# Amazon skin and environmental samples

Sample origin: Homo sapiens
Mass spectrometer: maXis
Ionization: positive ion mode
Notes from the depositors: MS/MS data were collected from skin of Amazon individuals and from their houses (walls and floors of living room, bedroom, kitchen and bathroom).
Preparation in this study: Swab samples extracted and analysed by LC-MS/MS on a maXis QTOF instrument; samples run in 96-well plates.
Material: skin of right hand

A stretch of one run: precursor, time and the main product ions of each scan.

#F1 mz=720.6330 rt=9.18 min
720.6333 (46%), 718.9341 (2%), 718.5479 (5%), 717.5396 (8%), 713.2164 (3%), 698.4478 (3%), 680.9058 (2%), 625.4005 (3%), 622.4458 (3%), 531.3875 (3%), 453.2718 (3%), 415.3491 (3%), 398.0758 (3%), 361.2178 (3%), 340.3650 (2%), 338.2468 (2%), 337.2545 (3%), 337.2034 (3%), 316.1853 (3%), 308.0965 (4%), 299.2556 (2%), 297.2771 (3%), 285.2716 (6%), 284.2673 (24%), 283.2638 (100%), 283.1696 (3%), 283.0926 (3%), 270.2559 (3%), 186.1292 (3%), 184.0816 (3%), 175.1347 (3%), 159.1388 (3%), 117.0886 (4%), 99.1157 (3%)

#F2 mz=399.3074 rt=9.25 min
399.3077 (100%), 397.2879 (3%), 397.1916 (6%), 397.0094 (3%), 381.3150 (4%), 380.6941 (3%), 376.1847 (3%), 356.1874 (6%), 341.3595 (4%), 341.2677 (3%), 340.3509 (6%), 337.2946 (4%), 337.1741 (5%), 315.2173 (3%), 311.3046 (7%), 283.2598 (5%), 270.1616 (4%), 267.1540 (4%), 254.0981 (11%), 249.0506 (4%), 242.9982 (3%), 227.1175 (4%), 214.0506 (4%), 194.0916 (4%), 189.8936 (3%), 183.1038 (4%), 175.0066 (5%), 172.0955 (6%), 169.0306 (4%), 167.0489 (5%), 159.1133 (4%), 147.1110 (4%), 139.1441 (4%), 135.1214 (4%), 130.9619 (3%), 124.0860 (5%)

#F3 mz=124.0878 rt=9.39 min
124.0876 (100%), 107.0587 (1%), 98.9522 (1%), 83.0612 (1%)

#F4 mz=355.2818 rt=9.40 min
355.2836 (100%), 353.3626 (3%), 353.2520 (3%), 340.1632 (4%), 339.2289 (2%), 338.3502 (4%), 338.2739 (4%), 331.2899 (3%), 317.2077 (3%), 299.1573 (3%), 295.1190 (3%), 286.1716 (3%), 285.0125 (2%), 265.0850 (2%), 230.9868 (3%), 230.1386 (4%), 225.1535 (2%), 221.0822 (3%), 221.0497 (2%), 216.1996 (3%), 216.0769 (2%), 215.0145 (3%), 184.8944 (1%), 177.0164 (3%), 167.1055 (2%), 125.0690 (3%), 114.0934 (4%), 109.1058 (4%), 109.0747 (4%)

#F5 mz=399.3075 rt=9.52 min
399.3078 (100%), 397.3430 (2%), 397.2952 (2%), 397.2275 (2%), 382.3180 (3%), 380.3459 (3%), 376.1893 (2%), 365.3030 (2%), 364.2133 (2%), 340.3545 (3%), 329.2443 (5%), 327.1998 (3%), 317.1976 (2%), 311.2947 (3%), 284.2566 (2%), 276.0958 (3%), 261.9904 (3%), 255.1050 (2%), 254.0987 (10%), 251.1135 (3%), 246.1575 (3%), 239.1250 (3%), 239.0420 (2%), 237.1125 (3%), 233.9152 (3%), 217.0778 (2%), 209.0027 (3%), 199.0056 (4%), 189.0538 (2%), 188.9062 (2%), 172.1025 (3%), 161.1387 (5%), 156.1409 (3%), 147.1185 (2%), 95.0871 (3%), 83.0596 (4%)

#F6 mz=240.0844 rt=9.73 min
240.0864 (91%), 238.1115 (21%), 224.1704 (11%), 224.0900 (21%), 200.0867 (30%), 197.1365 (28%), 186.2210 (21%), 184.2141 (25%), 173.9014 (6%), 173.1008 (56%), 172.0942 (100%), 159.0859 (24%), 158.0870 (18%), 144.1054 (27%), 142.1527 (22%), 87.0480 (23%), 82.9454 (16%)

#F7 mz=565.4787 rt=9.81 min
565.4801 (100%), 563.4872 (3%), 563.3964 (4%), 563.3520 (4%), 562.3961 (3%), 545.4633 (5%), 449.2093 (3%), 443.3004 (4%), 439.2287 (3%), 429.3190 (4%), 395.2053 (4%), 383.9985 (6%), 373.2332 (4%), 365.0138 (3%), 330.2487 (4%), 323.0627 (6%), 309.2701 (3%), 299.2762 (4%), 282.2804 (3%), 281.2493 (4%), 256.0995 (4%), 254.0927 (4%), 251.2423 (5%), 247.1719 (5%), 236.2039 (3%), 227.9603 (3%), 227.1955 (9%), 226.9487 (5%), 214.1525 (5%), 188.9934 (5%), 174.1556 (4%), 171.1178 (4%), 133.0903 (5%), 113.1314 (4%), 99.1164 (4%), 82.9472 (5%)

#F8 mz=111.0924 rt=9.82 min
111.0925 (100%), 100.0151 (8%)

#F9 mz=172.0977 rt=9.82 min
172.0993 (100%), 154.9283 (21%), 114.0934 (16%), 113.0680 (15%), 87.0469 (14%)

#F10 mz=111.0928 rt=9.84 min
111.0933 (100%), 108.5149 (10%), 99.5127 (4%), 90.5198 (2%)

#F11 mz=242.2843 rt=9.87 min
242.2864 (100%), 227.2016 (10%), 225.1387 (6%), 203.1352 (7%), 200.1119 (8%), 187.2239 (6%), 186.2281 (10%), 173.0968 (13%), 172.0997 (2%), 142.1588 (9%), 131.0098 (8%), 88.0458 (7%)

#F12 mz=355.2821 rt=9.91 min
355.2830 (100%), 353.3449 (12%), 353.2861 (4%), 353.2481 (6%), 351.7185 (3%), 339.3503 (9%), 335.1917 (5%), 327.1854 (4%), 314.1704 (6%), 296.0970 (5%), 285.0700 (6%), 269.1990 (5%), 257.1029 (4%), 253.1369 (6%), 238.0410 (7%), 229.1989 (2%), 226.9502 (7%), 221.0737 (6%), 221.0087 (3%), 218.1189 (7%), 216.9314 (4%), 184.1035 (10%), 125.1070 (6%), 125.0848 (8%)

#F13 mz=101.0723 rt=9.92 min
101.4758 (5%), 101.3817 (7%), 101.2596 (11%), 101.1996 (20%), 101.1097 (18%), 101.0709 (100%)

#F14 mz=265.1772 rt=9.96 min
265.1779 (32%), 255.9370 (9%), 251.9958 (15%), 250.1687 (15%), 243.9256 (5%), 227.0935 (6%), 225.1563 (14%), 223.0997 (7%), 213.1905 (2%), 208.1381 (12%), 207.1230 (100%), 206.9238 (9%), 206.1419 (33%), 205.1340 (11%), 203.1378 (13%), 188.9769 (4%), 186.8947 (9%), 186.1101 (12%), 185.0593 (10%), 167.1182 (13%), 166.1174 (6%), 166.0969 (11%), 165.1554 (15%), 165.1129 (9%), 151.0407 (14%), 148.0857 (12%), 143.0499 (9%), 142.0956 (14%), 141.0524 (13%), 125.0868 (14%), 124.0971 (13%), 111.1188 (11%), 107.0884 (9%), 107.0638 (12%), 97.1000 (9%)

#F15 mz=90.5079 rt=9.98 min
89.0016 (19%), 88.0241 (62%), 88.0042 (100%), 87.0057 (16%), 83.9964 (20%), 82.0154 (11%), 79.9993 (10%), 79.0181 (80%), 79.0002 (28%), 77.0134 (10%)

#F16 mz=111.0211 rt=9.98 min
111.0197 (22%), 109.0194 (27%), 107.8509 (6%), 106.0139 (16%), 101.0122 (23%), 100.9587 (6%), 100.0141 (100%), 99.0132 (19%), 98.9618 (7%), 97.0274 (7%), 97.0098 (36%), 92.0066 (8%), 91.0101 (12%), 90.0096 (9%), 89.0013 (19%), 88.0229 (16%), 88.0055 (69%), 87.0044 (23%), 83.9977 (10%), 79.9989 (10%), 79.0166 (6%), 79.0006 (29%), 77.9986 (10%)

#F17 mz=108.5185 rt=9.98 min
104.0227 (13%), 100.1223 (6%), 98.8908 (6%), 98.0142 (100%), 96.0099 (10%), 93.0411 (11%), 91.9666 (10%), 90.0077 (12%), 89.0059 (11%), 88.0550 (4%), 87.0876 (7%), 87.0041 (36%), 86.9059 (9%), 86.0044 (15%), 80.9423 (13%), 79.0169 (12%)

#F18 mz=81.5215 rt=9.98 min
79.0188 (100%), 75.0115 (11%)

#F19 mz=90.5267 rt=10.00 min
89.0070 (15%), 88.8683 (7%), 88.0237 (100%), 88.0039 (26%), 87.0034 (24%), 83.0031 (12%), 80.1162 (9%), 79.9981 (11%), 79.0175 (59%), 77.9976 (12%), 76.9348 (9%)

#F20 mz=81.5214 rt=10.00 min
79.0191 (100%), 78.9726 (8%), 76.9697 (3%)

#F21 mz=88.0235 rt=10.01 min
86.0277 (84%), 86.0066 (78%), 84.9469 (59%), 77.9996 (63%), 77.0046 (100%)

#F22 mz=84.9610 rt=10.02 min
84.9593 (100%)
